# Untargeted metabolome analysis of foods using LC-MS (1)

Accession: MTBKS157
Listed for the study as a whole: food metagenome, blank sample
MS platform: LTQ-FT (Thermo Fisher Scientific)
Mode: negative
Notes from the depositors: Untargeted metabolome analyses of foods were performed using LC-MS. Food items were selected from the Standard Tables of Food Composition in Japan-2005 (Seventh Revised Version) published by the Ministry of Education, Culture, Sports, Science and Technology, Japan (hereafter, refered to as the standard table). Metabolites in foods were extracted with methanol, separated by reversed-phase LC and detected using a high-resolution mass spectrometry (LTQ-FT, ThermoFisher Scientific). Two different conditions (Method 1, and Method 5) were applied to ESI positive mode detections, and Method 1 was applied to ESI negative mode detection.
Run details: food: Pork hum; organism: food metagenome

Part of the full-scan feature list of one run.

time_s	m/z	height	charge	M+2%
785	379.101	1.6e5	1	-
790	526.119	1.7e5	1	-
790	649.081	9.1e4	1	-
798	346.056	5.2e5	1	-
798	693.118	1.8e5	1	-
798	690.187	1.5e5	1	-
799	651.097	1.0e6	1	2
799	670.091	5.6e5	1	-
799	515.056	1.8e5	-	-
799	634.071	1.7e5	1	-
799	692.073	8.4e4	-	-
799	673.079	8.0e4	1	-
801	647.064	1.1e6	1	4
801	522.088	3.3e5	1	-
801	667.160	2.3e5	1	-
801	521.043	1.8e5	1	-
801	845.079	1.3e5	1	-
801	975.134	1.3e5	1	-
801	669.046	1.2e5	-	-
801	650.065	1.1e5	1	-
801	175.024	8.5e4	-	-
801	980.151	8.2e4	-	-
802	499.060	2.5e6	1	2
802	323.028	2.3e6	1	-
802	686.086	4.3e5	1	-
802	629.054	2.4e5	1	-
802	827.129	2.0e5	-	-
802	373.039	9.2e4	-	-
802	1010.122	8.0e4	-	-
804	538.083	1.0e6	1	-
804	481.050	6.2e5	-	-
804	362.051	4.2e5	1	-
804	630.112	3.5e5	1	-
804	351.057	3.0e5	1	-
804	305.018	2.6e5	-	-
804	725.108	1.4e5	1	-
804	964.836	1.1e5	-	-
804	962.257	1.0e5	-	-
804	1014.155	1.0e5	-	-
804	614.744	9.3e4	-	-
804	517.721	8.9e4	-	-
804	562.076	8.7e4	-	-
804	967.429	8.4e4	-	-
804	519.215	8.3e4	1	-
804	959.691	7.9e4	-	-
805	652.081	6.8e5	1	4
805	175.024	2.4e5	1	-
805	667.091	2.1e5	1	-
805	306.077	2.1e5	-	-
805	664.117	1.7e5	1	-
805	669.134	1.4e5	-	-
805	806.163	1.1e5	-	-
805	843.106	9.3e4	-	-
807	605.158	1.6e5	1	-
807	898.212	1.2e5	1	-
807	630.131	1.2e5	1	-
807	935.172	1.1e5	-	-
807	191.020	8.9e4	-	-
807	191.019	8.2e4	-	-
808	711.186	2.2e5	1	-
808	727.180	1.9e5	-	-
808	859.190	1.3e5	1	-
808	979.267	1.1e5	-	-
808	443.105	9.0e4	-	-
808	591.109	8.1e4	-	-
810	267.074	1.3e5	-	-
810	936.157	8.2e4	1	-
812	668.075	3.1e5	1	-
874	379.101	1.7e5	-	-
1080	346.056	1.6e5	1	1
1092	343.125	1.3e5	-	-
1118	347.039	2.0e6	1	1
1120	691.171	5.5e5	1	4
1120	717.068	2.7e5	1	3
1120	529.119	1.5e5	1	-
1120	1065.117	1.3e5	1	10
1121	695.086	1.6e6	1	3
1121	1043.135	2.4e5	1	10
1121	1039.220	8.3e4	1	11
1124	1002.172	8.2e4	-	-
1126	654.123	3.4e5	1	-
1126	306.077	1.2e5	-	-
1126	671.076	1.2e5	1	-
1126	630.112	1.2e5	-	-
1128	323.029	3.6e5	1	-
1128	515.056	1.0e5	-	-
1128	647.064	9.4e4	-	-
1128	667.161	8.3e4	1	-
1128	694.103	8.1e4	1	-
1129	346.056	3.3e5	1	-
1129	362.051	2.9e5	1	-
1129	670.092	1.3e5	1	-
1129	709.113	1.1e5	1	-
1129	538.083	9.7e4	-	-
1129	554.078	9.5e4	-	-
1129	693.118	7.9e4	1	19
1131	590.125	1.4e5	-	-
1131	606.121	9.6e4	1	-
1132	651.096	1.1e6	1	2
1132	664.117	1.6e5	1	-
1134	652.080	8.6e5	1	3
1134	667.091	5.0e5	1	3
1139	668.076	1.8e5	1	-
1145	379.101	8.2e4	-	-
1159	429.126	4.7e5	1	1
1159	465.103	2.5e5	1	31
1159	519.158	1.1e5	1	-
1159	475.132	1.1e5	1	2
1168	343.125	1.2e5	1	-
1179	267.073	8.8e5	-	-
1181	586.142	1.0e5	1	30
1181	550.166	8.6e4	1	-
1183	581.160	2.5e5	1	-
1183	611.205	2.0e5	1	5
1183	625.186	1.3e5	1	5
1183	818.245	1.2e5	1	8
1183	879.286	1.2e5	1	11
1183	557.136	1.2e5	1	-
1183	825.216	1.1e5	1	9
1185	535.154	1.7e6	1	1
1185	803.234	1.4e6	1	6
1185	267.073	1.2e6	-	-
1185	571.131	7.5e5	1	29
1185	1071.317	5.0e5	1	14
1185	839.211	3.2e5	1	26
1185	303.050	1.9e5	1	27
1185	1107.294	1.1e5	1	30
1185	633.131	1.1e5	1	5
1185	385.100	8.3e4	-	-
1190	653.181	2.6e5	1	4
1190	385.100	1.9e5	1	-
1213	1038.449	1.1e5	1	13
1340	596.125	1.1e5	1	2
1360	612.120	1.5e5	1	2
1865	736.245	2.6e5	1	4
1913	984.475	2.1e5	1	11
1918	736.244	6.2e5	1	4
1918	615.299	8.1e4	1	5
1940	1085.522	4.6e5	1	16
1963	984.475	6.3e5	1	12
1966	784.149	1.1e5	1	6
1984	1085.520	1.6e6	1	11
1992	1028.502	1.3e5	1	12
1994	1408.777	8.5e4	2	-
1996	1329.735	1.6e5	2	-
1996	1306.732	1.1e5	2	-
2027	899.412	1.1e5	1	8
2034	546.241	1.2e5	1	-
2053	1180.155	4.3e5	2	-
2064	546.241	1.7e5	1	2
2069	647.289	1.3e5	1	5
2096	647.289	1.8e5	1	5
2098	515.247	1.0e5	1	-
2102	1228.681	6.7e5	2	-
2124	515.247	2.3e5	1	2
2135	1116.105	8.4e5	2	-
2140	852.422	9.9e4	1	9
2149	636.771	3.7e5	2	-
2149	1274.552	1.2e5	1	19
2169	594.325	2.0e5	1	3
2173	1102.104	1.9e5	2	-
2176	1107.072	1.3e5	2	-
2199	771.352	1.2e5	1	8
2210	872.400	1.1e5	1	11
2222	999.051	1.4e5	2	-
2225	862.322	8.3e4	1	10
2257	809.908	4.7e5	2	-
2263	693.312	1.7e5	2	-
2265	1253.690	1.5e5	2	-
2276	1038.056	4.3e5	2	-
2280	834.397	9.3e4	2	-
2285	825.436	2.5e5	1	8
2289	889.958	1.4e5	2	-
2317	455.251	1.7e5	1	-
2333	893.954	6.9e5	2	-
2349	1189.642	1.2e5	2	-
2375	893.401	3.1e5	2	-
2382	857.883	1.4e5	2	-
2384	609.362	1.2e5	1	5
2393	1020.520	1.3e5	2	-
2427	1036.976	1.9e5	2	-
2429	1087.499	2.9e5	2	-
2435	1001.458	8.1e4	2	-
2439	491.083	4.7e5	1	2
2451	969.489	9.2e4	1	16
2459	952.416	3.7e5	2	-
2461	728.330	1.6e5	2	-
2468	993.460	3.9e5	2	-
2470	1113.533	1.5e5	2	-
2474	1006.485	1.1e5	2	-
2474	957.941	1.1e5	2	-
2490	461.109	5.3e5	1	2
2492	877.218	9.3e4	1	12
2492	415.103	9.0e4	1	-
2516	745.901	9.7e4	2	-
2521	565.120	1.9e5	1	4
2525	491.119	1.3e5	1	-
2527	1033.989	1.6e5	2	-
2544	1069.509	1.5e5	2	-
2554	565.120	1.4e5	1	3
